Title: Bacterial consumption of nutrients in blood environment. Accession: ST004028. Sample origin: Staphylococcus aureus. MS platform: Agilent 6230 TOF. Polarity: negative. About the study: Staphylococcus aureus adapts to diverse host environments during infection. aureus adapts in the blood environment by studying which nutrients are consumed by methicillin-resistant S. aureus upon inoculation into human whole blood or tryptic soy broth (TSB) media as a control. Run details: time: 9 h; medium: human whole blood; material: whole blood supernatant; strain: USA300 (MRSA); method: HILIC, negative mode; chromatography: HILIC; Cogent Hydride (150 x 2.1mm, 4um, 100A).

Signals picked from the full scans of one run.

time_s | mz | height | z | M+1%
996 | 582.840 | 5.9e3 | - | -
997 | 276.925 | 6.4e3 | - | -
998 | 209.957 | 1.7e4 | - | -
998 | 446.870 | 6.7e3 | - | -
999 | 354.917 | 7.5e3 | - | -
999 | 294.946 | 7.5e3 | - | -
999 | 544.835 | 7.1e3 | - | -
1000 | 1038.005 | 8.7e3 | - | -
1000 | 252.935 | 6.7e3 | - | -
1001 | 362.931 | 7.9e3 | - | -
1001 | 175.964 | 7.2e3 | - | -
1001 | 351.929 | 7.0e3 | - | -
1001 | 317.940 | 6.1e3 | - | -
1002 | 362.881 | 1.3e4 | - | -
1002 | 490.872 | 7.0e3 | - | -
1002 | 351.932 | 6.3e3 | - | -
1003 | 111.867 | 1.1e4 | - | -
1003 | 376.908 | 1.0e4 | - | -
1003 | 198.966 | 9.7e3 | - | -
1003 | 528.834 | 6.2e3 | - | -
1004 | 486.867 | 7.0e3 | - | -
1004 | 436.878 | 6.2e3 | - | -
1005 | 528.838 | 6.0e3 | - | -
1006 | 289.937 | 8.5e3 | - | -
1006 | 205.961 | 7.7e3 | - | -
1006 | 338.898 | 7.3e3 | - | -
1006 | 490.865 | 7.1e3 | - | -
1006 | 498.838 | 6.2e3 | - | -
1006 | 222.947 | 6.1e3 | - | -
1007 | 368.897 | 1.1e4 | - | -
1007 | 258.921 | 9.0e3 | - | -
1008 | 190.931 | 7.5e3 | - | -
1009 | 231.955 | 6.7e3 | - | -
1010 | 282.939 | 1.3e4 | - | -
1010 | 430.867 | 1.1e4 | - | -
1010 | 506.861 | 8.1e3 | - | -
1010 | 446.881 | 6.3e3 | - | -
1010 | 470.863 | 6.3e3 | - | -
1012 | 294.897 | 8.1e3 | - | -
1013 | 290.935 | 9.4e3 | - | -
